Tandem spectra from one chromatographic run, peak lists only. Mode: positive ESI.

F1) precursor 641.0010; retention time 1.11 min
144.002	10
187.048	11
455.982	8
468.735	8
508.836	8
540.015	9
562.005	7
602.020	100
603.033	16
622.002	9

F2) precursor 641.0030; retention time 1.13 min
136.998	6
147.010	7
197.074	9
207.042	7
217.044	6
290.920	7
351.959	7
425.016	6
454.031	6
482.840	8
517.994	9
540.013	9
595.942	9
602.015	100
604.027	12
641.005	25

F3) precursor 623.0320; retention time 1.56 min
269.936	4
287.947	4
289.944	7
331.951	12
333.948	4
351.958	8
353.951	5
393.968	23
413.973	13
415.972	12
455.986	18
457.980	5
475.991	21
477.987	38
478.983	5
540.003	100
541.005	12
558.014	33
559.016	4
623.028	96

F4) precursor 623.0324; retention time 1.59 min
125.992	6
287.948	4
289.942	8
290.926	5
291.943	5
309.953	5
331.953	14
351.957	10
353.955	5
393.969	24
413.976	16
415.972	12
455.986	21
457.981	7
475.992	25
477.989	39
478.984	5
540.004	100
541.010	13
558.018	34
559.018	5
623.030	93

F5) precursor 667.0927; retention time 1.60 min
205.024	4
239.119	4
262.945	4
329.927	4
353.933	7
371.811	4
379.022	5
429.251	5
455.957	4
477.975	5
540.001	10
602.024	9
621.916	10
622.023	100
623.032	23
624.045	6

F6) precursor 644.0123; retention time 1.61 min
159.071	6
201.027	8
224.980	6
226.979	6
247.920	6
296.928	7
371.956	8
394.835	7
396.874	5
432.993	8
456.001	8
474.006	5
497.005	8
499.978	6
517.895	6
539.998	10
582.013	19
602.024	76
603.028	21
622.016	5
639.976	8
644.011	100

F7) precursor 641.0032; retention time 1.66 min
409.061	8
420.167	7
479.996	7
540.013	12
581.980	6
582.022	19
602.026	100
603.021	20
604.042	7
633.041	6
640.999	16

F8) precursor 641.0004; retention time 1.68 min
204.980	6
250.982	6
308.988	5
366.948	5
393.966	5
435.857	5
438.846	6
443.873	5
453.043	5
478.937	5
497.983	5
517.995	6
539.999	12
582.010	16
601.917	17
602.020	100
603.020	11
603.062	5
619.949	6
622.031	7
637.930	7
639.034	5

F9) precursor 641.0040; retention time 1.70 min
99.976	5
395.059	5
477.967	5
517.964	5
539.949	5
540.017	6
581.965	4
582.025	6
602.026	100
603.024	17
604.022	4
617.962	6
622.026	5
637.966	7

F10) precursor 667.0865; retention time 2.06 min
331.906	4
477.983	4
540.008	11
621.951	6
622.026	100
623.028	18

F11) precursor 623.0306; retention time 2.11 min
269.937	5
287.948	5
289.942	6
290.926	5
331.952	12
351.961	9
353.955	5
373.965	5
393.969	22
413.977	15
415.973	15
455.987	20
457.983	6
475.994	24
477.989	40
478.986	5
540.005	100
541.011	13
558.017	34
559.021	5
623.032	87

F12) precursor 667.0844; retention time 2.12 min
540.004	14
621.964	7
622.037	100
622.983	5
623.037	18
624.064	5

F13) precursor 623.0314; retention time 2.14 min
269.935	5
287.945	5
289.941	8
290.925	5
291.940	5
331.951	12
351.959	8
353.954	5
393.967	25
395.966	6
413.975	15
415.972	12
455.984	19
457.981	6
475.992	25
477.988	41
478.983	4
540.005	99
541.008	12
558.016	34
559.013	4
623.030	100

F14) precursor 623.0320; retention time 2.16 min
125.991	4
289.942	8
290.924	5
331.951	10
351.959	8
353.956	5
393.968	22
413.975	13
415.970	13
455.985	18
457.981	7
475.990	21
477.988	39
478.986	4
540.004	100
541.008	12
558.016	33
623.031	100

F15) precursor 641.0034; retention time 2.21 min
336.846	5
455.977	5
462.836	6
518.006	9
539.992	7
543.895	5
582.015	6
601.911	4
602.021	100
603.020	27
604.019	6
622.015	9

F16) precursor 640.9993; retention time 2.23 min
289.949	4
518.015	6
520.219	5
539.999	5
562.020	5
582.013	6
602.016	100
603.018	11
631.005	5

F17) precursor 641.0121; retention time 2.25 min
102.046	9
204.976	5
247.097	5
457.981	6
460.832	7
477.984	12
507.476	5
540.021	9
561.964	6
581.946	6
600.816	7
602.027	100
602.979	6
603.026	16
641.013	14

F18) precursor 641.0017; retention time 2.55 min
188.982	4
214.956	4
289.945	4
326.998	5
540.007	6
540.982	5
582.006	5
602.018	100
602.853	5
603.022	12
604.027	4
637.969	4
640.995	10

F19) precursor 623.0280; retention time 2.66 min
269.935	6
287.946	5
289.942	7
290.926	5
331.952	15
333.948	5
351.958	10
353.954	5
373.961	5
393.968	27
395.963	5
413.975	15
415.970	16
455.985	21
457.981	7
475.991	26
477.986	42
478.986	4
540.003	100
541.005	12
558.013	35
623.029	90

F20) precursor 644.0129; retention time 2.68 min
254.925	5
290.021	6
290.978	5
327.943	7
366.898	5
393.966	5
396.926	5
399.908	5
409.060	5
455.988	7
477.989	5
517.949	7
518.008	9
538.026	8
540.004	8
543.027	5
582.035	9
601.925	7
602.028	100
603.004	10
603.051	8
621.011	7

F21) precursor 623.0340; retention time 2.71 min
287.945	4
289.945	5
331.955	8
351.965	7
353.954	4
393.973	16
395.969	4
413.978	12
415.974	12
455.991	15
457.983	6
475.998	19
477.993	31
478.995	6
540.009	94
541.012	10
558.020	31
559.023	5
623.035	100

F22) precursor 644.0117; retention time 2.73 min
157.046	6
271.997	7
288.014	7
289.992	7
309.953	6
346.002	7
393.972	6
416.000	8
444.478	7
518.012	16
520.025	10
538.038	7
562.014	9
582.031	12
583.865	7
600.376	7
601.914	8
602.025	100
603.029	18
637.985	7
640.431	8
644.011	70

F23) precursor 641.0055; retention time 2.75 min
168.007	4
266.890	5
352.016	4
517.993	7
539.993	8
558.039	4
562.001	10
582.024	8
582.686	5
583.020	5
601.829	4
602.019	100
603.026	22
604.030	14
641.004	7

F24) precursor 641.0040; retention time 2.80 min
187.080	5
417.968	4
425.725	5
518.004	6
539.994	7
582.022	9
602.019	100
603.018	15
604.017	5
622.026	6
641.004	22

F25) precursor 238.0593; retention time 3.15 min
98.971	8
116.985	4
117.056	11
153.011	7
159.066	100
160.065	12
173.010	6
191.021	4
233.030	6

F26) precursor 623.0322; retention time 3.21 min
269.937	4
287.948	4
289.943	7
290.927	5
329.958	5
331.952	12
351.961	9
373.963	5
393.970	25
413.976	16
415.971	14
455.988	19
457.982	6
475.994	25
477.989	41
478.987	5
540.006	100
541.009	12
558.017	34
559.020	5
623.032	85

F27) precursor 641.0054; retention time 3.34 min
119.094	7
154.081	8
156.103	30
162.058	7
164.108	9
195.111	17
207.138	7
249.164	7
281.178	7
282.146	8
304.975	9
340.891	7
363.728	7
385.882	7
471.123	17
489.956	7
518.001	8
540.019	8
562.021	8
602.026	100
625.696	7
638.736	9

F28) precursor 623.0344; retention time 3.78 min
269.934	4
289.941	7
291.940	5
329.955	4
331.952	12
351.959	8
353.954	5
373.966	4
393.969	23
395.964	4
413.976	15
415.970	15
455.986	22
457.981	6
475.993	22
477.988	39
478.982	4
540.005	100
541.007	12
558.015	36
559.017	4
623.032	97

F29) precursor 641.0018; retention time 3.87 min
112.075	7
161.047	5
300.991	5
321.041	5
346.225	7
353.192	6
411.961	6
421.867	5
435.973	5
454.914	5
479.095	5
487.293	5
500.011	5
519.004	7
519.993	11
521.978	5
540.008	9
576.989	5
601.967	5
602.030	100
603.027	18
640.993	22

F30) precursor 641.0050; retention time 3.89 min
188.006	5
311.199	6
393.970	6
415.958	5
465.962	6
477.979	7
518.002	7
519.991	5
540.000	6
544.840	5
549.358	5
555.042	6
582.026	13
601.757	5
602.024	100
603.025	11

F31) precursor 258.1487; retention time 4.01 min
157.089	4
184.076	8
215.093	64
216.101	30
217.110	3
258.147	100

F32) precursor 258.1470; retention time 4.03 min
115.081	3
145.022	3
184.085	4
195.030	12
215.093	74
216.096	17
218.105	3
258.149	100

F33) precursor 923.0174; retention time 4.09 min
145.057	42
205.092	39
209.066	46
298.918	44
305.189	40
345.733	39
353.996	50
359.699	43
378.243	42
387.091	40
556.872	40
677.958	43
678.951	43
710.441	47
818.218	43
825.922	52
880.405	58
910.281	45
917.530	40
918.727	41
919.479	44
920.070	100

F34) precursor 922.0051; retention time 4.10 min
96.086	4
124.074	4
156.108	6
162.089	4
164.111	3
195.108	6
263.168	3
297.679	4
578.524	3
596.386	3
626.666	4
705.948	4
789.962	4
881.182	4
882.904	4
892.389	3
893.149	4
908.365	4
910.453	3
913.989	4
918.982	4
922.019	100

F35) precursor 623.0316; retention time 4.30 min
287.948	5
289.942	8
291.940	5
329.959	4
331.954	10
351.961	9
353.956	5
373.967	4
393.972	21
395.968	4
413.978	14
415.974	14
455.989	18
457.985	6
475.995	22
477.990	42
478.985	4
540.007	100
541.010	10
558.017	34
623.032	95

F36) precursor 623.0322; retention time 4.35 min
269.938	7
274.932	5
287.949	7
289.944	10
290.923	6
331.949	14
351.956	9
353.953	6
373.968	5
393.971	28
413.975	14
415.971	17
455.987	20
457.986	8
475.993	28
477.988	37
478.985	6
540.003	100
541.001	12
558.015	33
559.021	5
623.025	87

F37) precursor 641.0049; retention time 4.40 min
191.960	7
269.898	6
283.147	6
324.058	6
330.892	6
413.871	6
415.976	5
422.830	5
517.990	14
522.793	5
582.015	6
583.027	5
602.019	100
603.030	7

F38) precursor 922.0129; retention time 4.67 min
211.064	2
222.127	4
235.132	2
250.174	3
282.193	3
284.894	2
303.084	22
304.093	6
325.067	6
457.053	3
563.119	2
573.135	2
594.650	3
594.883	3
789.997	4
808.237	3
823.385	3
864.797	3
888.121	3
889.212	2
901.851	3
922.014	100

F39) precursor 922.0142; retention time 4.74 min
112.080	4
164.104	3
219.176	3
299.116	3
301.131	4
301.212	3
302.866	3
313.111	4
320.861	3
361.159	3
368.857	3
565.979	5
577.844	4
623.026	3
686.863	3
695.975	3
755.970	3
884.363	3
901.417	5
912.588	3
918.093	3
922.009	100

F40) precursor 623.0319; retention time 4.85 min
125.994	4
287.953	4
289.944	8
290.930	4
331.957	11
351.960	8
373.966	5
393.975	21
395.964	4
413.978	11
415.975	12
455.991	18
457.986	8
475.996	22
477.993	38
478.994	5
540.010	100
541.013	11
558.021	34
623.034	82

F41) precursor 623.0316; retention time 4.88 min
125.991	5
269.938	4
289.942	6
291.941	5
329.956	4
331.952	11
333.948	5
351.960	9
353.954	5
393.970	19
395.963	4
413.974	14
415.969	15
455.985	17
457.982	6
475.992	19
477.988	34
478.987	4
540.005	94
541.005	11
558.015	34
623.030	100

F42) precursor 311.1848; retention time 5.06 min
111.081	6
125.055	5
153.056	29
154.052	6
163.113	4
181.045	5
181.121	7
191.106	11
209.116	100
210.118	12
219.107	7
231.062	4
237.108	13
255.126	5

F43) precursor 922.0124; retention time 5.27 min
255.020	3
257.969	3
296.271	3
309.873	3
315.197	3
421.900	3
448.774	3
470.973	3
488.926	3
530.747	3
622.038	3
677.971	4
724.233	3
790.464	3
791.979	3
814.049	4
922.020	100

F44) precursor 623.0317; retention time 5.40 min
269.936	5
287.949	4
289.942	6
331.952	11
333.949	5
351.959	8
373.964	4
393.970	22
413.975	13
415.972	12
455.987	18
457.980	5
475.993	21
477.989	37
478.988	6
540.006	100
541.007	11
558.017	33
559.018	4
623.033	92

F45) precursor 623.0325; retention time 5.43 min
269.937	4
289.942	6
331.954	10
351.958	8
353.954	5
393.970	17
413.976	14
415.970	12
455.987	17
457.985	7
475.993	23
477.988	40
478.991	4
540.006	96
541.010	10
558.017	32
623.032	100

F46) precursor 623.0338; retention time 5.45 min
289.946	7
290.929	5
291.941	4
329.960	4
331.956	13
333.950	5
351.963	9
353.958	5
373.967	5
393.973	24
395.972	6
413.980	14
415.977	17
455.991	19
457.989	6
475.999	26
477.996	37
478.996	5
540.013	100
541.015	13
558.024	35
623.042	94

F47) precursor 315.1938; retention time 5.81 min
145.065	5
147.078	6
157.064	7
171.080	11
187.111	100
188.114	16
199.110	16
209.132	7
213.127	16
227.144	9
315.194	11

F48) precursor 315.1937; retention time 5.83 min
145.066	7
147.079	10
157.062	4
171.080	14
173.099	5
185.131	5
187.110	100
188.115	10
199.110	22
209.129	7
213.126	20
227.145	7
315.191	11

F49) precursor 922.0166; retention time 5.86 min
158.909	5
183.065	5
185.110	5
266.932	5
360.843	6
879.037	5
922.012	100

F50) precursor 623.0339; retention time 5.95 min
269.936	4
287.947	5
289.944	8
290.928	5
291.938	4
331.953	15
351.960	9
353.955	6
373.963	6
393.970	22
395.967	4
413.976	13
415.973	12
455.986	21
457.987	6
475.995	20
477.989	40
540.007	100
541.010	12
558.018	31
559.017	4
623.032	84

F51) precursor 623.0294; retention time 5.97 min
269.935	4
289.941	7
290.926	5
329.957	5
331.949	13
351.958	8
352.943	4
353.955	5
393.967	26
413.974	14
415.970	12
455.985	19
457.980	6
475.991	24
477.987	42
478.987	4
540.004	100
541.004	12
558.015	33
559.014	5
623.030	81

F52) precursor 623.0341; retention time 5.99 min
287.946	5
289.942	7
290.931	4
291.937	5
329.959	5
331.953	14
351.961	9
373.964	8
393.970	30
395.968	4
413.975	16
415.973	17
455.989	22
457.986	6
475.994	26
477.990	40
478.988	5
540.007	100
541.007	12
558.016	35
559.023	5
623.032	92

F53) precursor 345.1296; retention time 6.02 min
149.023	100
150.026	8
167.035	5
245.076	12
247.031	4
303.082	87
304.089	17
345.131	13

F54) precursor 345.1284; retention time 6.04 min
149.024	100
150.028	8
245.076	9
247.019	5
303.082	67
304.088	11
345.128	17

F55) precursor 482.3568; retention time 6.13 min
104.108	46
124.997	7
184.072	100
185.077	5
482.361	13

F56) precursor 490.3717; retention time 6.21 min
104.108	100
105.109	6
132.102	33
490.371	81

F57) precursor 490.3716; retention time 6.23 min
104.108	100
105.111	5
132.101	37

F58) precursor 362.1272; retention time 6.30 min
105.032	34
154.935	8
163.074	100
164.074	9
165.046	6
215.020	6
243.099	47
289.209	8
296.836	9
339.220	17

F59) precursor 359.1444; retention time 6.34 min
105.035	19
109.095	3
149.025	8
159.064	3
163.076	7
183.016	3
233.229	3
234.031	3
245.076	3
303.086	27
311.195	3
359.146	100

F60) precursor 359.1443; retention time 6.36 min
149.024	14
150.029	2
245.077	2
247.022	1
297.065	1
303.082	18
304.087	3
359.145	100

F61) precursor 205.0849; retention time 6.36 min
121.030	23
148.082	5
149.021	100
150.026	16

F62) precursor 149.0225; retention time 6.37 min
105.037	5
121.029	91
122.032	16
131.073	5
149.023	100

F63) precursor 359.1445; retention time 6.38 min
149.023	22
150.025	2
245.077	4
297.061	1
301.125	1
303.080	23
304.083	2
305.085	1
359.141	100

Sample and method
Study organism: Coral
Acquired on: Q Exactive
Title: Coral Organelles
